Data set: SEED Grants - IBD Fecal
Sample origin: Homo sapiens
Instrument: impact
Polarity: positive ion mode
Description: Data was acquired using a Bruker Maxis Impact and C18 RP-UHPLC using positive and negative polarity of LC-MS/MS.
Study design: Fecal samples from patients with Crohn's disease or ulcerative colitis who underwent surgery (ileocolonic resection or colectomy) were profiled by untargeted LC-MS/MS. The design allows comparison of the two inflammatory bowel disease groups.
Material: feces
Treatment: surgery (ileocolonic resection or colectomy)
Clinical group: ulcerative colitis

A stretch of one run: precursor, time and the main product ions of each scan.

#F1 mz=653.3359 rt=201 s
653.3361 [999]

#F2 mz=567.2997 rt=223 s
89.0629 [42]  133.0841 [69]  349.1781 [39]  564.2919 [266]  564.7922 [221]  565.2938 [133]  567.2987 [999]

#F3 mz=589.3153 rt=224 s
89.0586 [37]  261.1336 [22]  349.1797 [22]  558.0096 [23]  586.3011 [316]  586.8063 [246]  587.3062 [92]  589.3114 [999]

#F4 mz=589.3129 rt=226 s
89.0576 [52]  133.0844 [88]  437.2350 [30]  558.0102 [30]  586.3020 [309]  586.8049 [220]  587.3019 [107]  589.3113 [999]

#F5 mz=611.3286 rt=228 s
89.0585 [38]  133.0845 [19]  155.0640 [21]  349.1834 [22]  393.2105 [18]  481.2607 [21]  586.3081 [27]  586.8126 [17]  608.3167 [360]  608.8171 [242]
609.3127 [80]  609.8148 [24]  611.3262 [999]

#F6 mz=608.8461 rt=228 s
133.0858 [999]  177.1094 [926]  393.2092 [953]

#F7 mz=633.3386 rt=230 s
89.0590 [29]  133.0826 [45]  137.0551 [17]  177.1149 [28]  393.2140 [16]  437.2014 [18]  437.2368 [16]  525.2773 [17]  608.3276 [21]  630.3290 [350]
630.8329 [185]  631.3326 [113]  631.8263 [20]  633.3398 [999]

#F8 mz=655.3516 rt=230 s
89.0592 [55]  177.1110 [68]  652.3454 [326]  652.8420 [284]  653.3408 [139]  655.3511 [999]

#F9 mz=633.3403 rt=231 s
89.0586 [58]  133.0839 [149]  177.1105 [40]  349.1832 [33]  437.2284 [32]  630.3312 [220]  630.8344 [180]  631.3356 [45]  633.3375 [999]

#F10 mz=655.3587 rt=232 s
89.0598 [37]  133.0828 [51]  177.1089 [18]  305.1554 [18]  393.2092 [22]  437.2293 [19]  481.2620 [25]  630.3248 [19]  652.3445 [286]  652.8423 [192]
653.3455 [115]  655.3526 [999]

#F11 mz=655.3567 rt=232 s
89.0586 [30]  133.0842 [40]  305.1503 [19]  393.2074 [23]  437.2335 [26]  481.2627 [35]  630.8339 [20]  652.3417 [274]  652.8456 [207]  653.3406 [108]
653.8538 [25]  655.3518 [999]

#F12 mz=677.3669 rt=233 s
133.0830 [80]  177.1096 [51]  437.2359 [46]  481.2655 [44]  501.2348 [46]  622.0347 [36]  674.3606 [335]  674.8569 [278]  675.3588 [138]  675.8650 [39]
677.3605 [999]

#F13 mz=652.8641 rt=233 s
87.0430 [692]  89.0592 [921]  133.0864 [999]  173.0735 [446]  177.1143 [474]  349.1841 [463]  437.2323 [592]  481.2563 [592]

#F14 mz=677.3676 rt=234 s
89.0586 [47]  133.0835 [56]  305.1561 [31]  349.1766 [37]  393.2000 [19]  437.2352 [32]  481.2624 [27]  674.3565 [318]  674.8592 [173]  675.3611 [111]
675.8583 [38]  677.3661 [999]

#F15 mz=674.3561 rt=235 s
89.0578 [134]  133.0830 [245]  177.1122 [193]  437.2305 [105]  481.2672 [143]  525.2795 [111]  674.3580 [999]

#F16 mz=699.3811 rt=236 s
89.0576 [43]  133.0837 [67]  177.1061 [24]  261.1282 [29]  349.1801 [29]  437.2381 [38]  481.2611 [26]  569.3082 [26]  622.0223 [25]  694.3672 [28]
696.3671 [257]  696.8760 [218]  697.3732 [110]  697.8638 [32]  699.3781 [999]

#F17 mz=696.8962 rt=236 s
133.0850 [590]  305.1547 [636]  393.2065 [999]  525.2885 [968]

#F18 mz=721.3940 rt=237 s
133.0829 [68]  481.2567 [26]  718.3835 [254]  718.8832 [211]  719.3889 [117]  721.3914 [999]

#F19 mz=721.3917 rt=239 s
89.0584 [67]  133.0842 [153]  349.1774 [54]  360.1823 [46]  393.2096 [45]  718.3798 [247]  718.8847 [148]  719.3943 [73]  719.8884 [53]  721.3918 [999]

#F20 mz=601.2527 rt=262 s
187.1315 [12]  192.0784 [14]  249.1324 [12]  379.2133 [24]  407.2092 [10]  425.2204 [999]  426.2244 [336]  427.2276 [61]  601.2535 [162]

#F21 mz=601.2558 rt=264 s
425.2195 [999]  426.2255 [329]  427.2246 [45]  601.2527 [258]

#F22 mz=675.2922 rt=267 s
137.0565 [29]  238.0869 [47]  246.1478 [24]  425.2278 [29]  499.2587 [999]  500.2617 [401]  501.2659 [63]  675.2911 [545]

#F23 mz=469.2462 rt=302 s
187.0948 [51]  208.0741 [125]  233.1353 [69]  246.1416 [60]  395.2093 [74]  429.2492 [49]  441.2222 [83]  469.2474 [999]

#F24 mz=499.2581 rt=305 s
137.0572 [59]  165.0632 [31]  187.0972 [52]  192.0788 [45]  204.0992 [31]  218.1162 [45]  233.1016 [57]  233.1386 [62]  238.0827 [104]  246.1465 [71]
247.1423 [31]  249.1356 [39]  425.2209 [74]  471.2323 [62]  499.2592 [999]

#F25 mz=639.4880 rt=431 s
321.2065 [170]  339.2186 [999]  340.2228 [154]  357.2309 [929]  358.2329 [271]  375.2377 [510]  376.2462 [109]  639.4895 [284]

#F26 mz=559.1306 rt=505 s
225.0498 [37]  559.1296 [999]

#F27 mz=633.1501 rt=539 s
223.0622 [49]  225.0535 [45]  301.0586 [34]  355.0644 [27]  357.0638 [61]  371.0977 [27]  633.1506 [999]

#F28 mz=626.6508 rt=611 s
190.8982 [112]  191.9002 [35]  290.9316 [28]  352.9470 [28]  393.9683 [31]  394.9698 [58]  413.9798 [36]  456.9885 [71]  476.9983 [50]  477.9955 [71]
478.9942 [36]  541.0103 [151]  542.0213 [56]  559.0270 [50]  560.0184 [32]  622.0413 [41]  623.0325 [999]  624.0328 [727]  625.0381 [59]

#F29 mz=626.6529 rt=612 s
190.8997 [108]  287.9410 [28]  353.9655 [28]  393.9708 [26]  394.9650 [35]  414.9775 [27]  415.9757 [26]  416.9760 [37]  477.0001 [33]  478.9992 [36]
540.0042 [28]  541.0129 [114]  542.0060 [58]  559.0190 [30]  622.0290 [49]  623.0320 [999]  624.0346 [656]  625.0391 [84]

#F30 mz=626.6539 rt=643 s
125.9926 [27]  190.8991 [71]  290.9220 [27]  394.9687 [48]  413.9735 [33]  414.9768 [57]  415.9708 [56]  456.9839 [28]  476.9960 [52]  478.0023 [54]
478.9979 [105]  540.0009 [49]  541.0109 [152]  542.0097 [61]  559.0281 [65]  622.0230 [85]  623.0306 [999]  624.0317 [663]  625.0414 [66]

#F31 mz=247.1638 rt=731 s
107.0599 [108]  124.0852 [999]  148.0851 [291]  165.1121 [38]
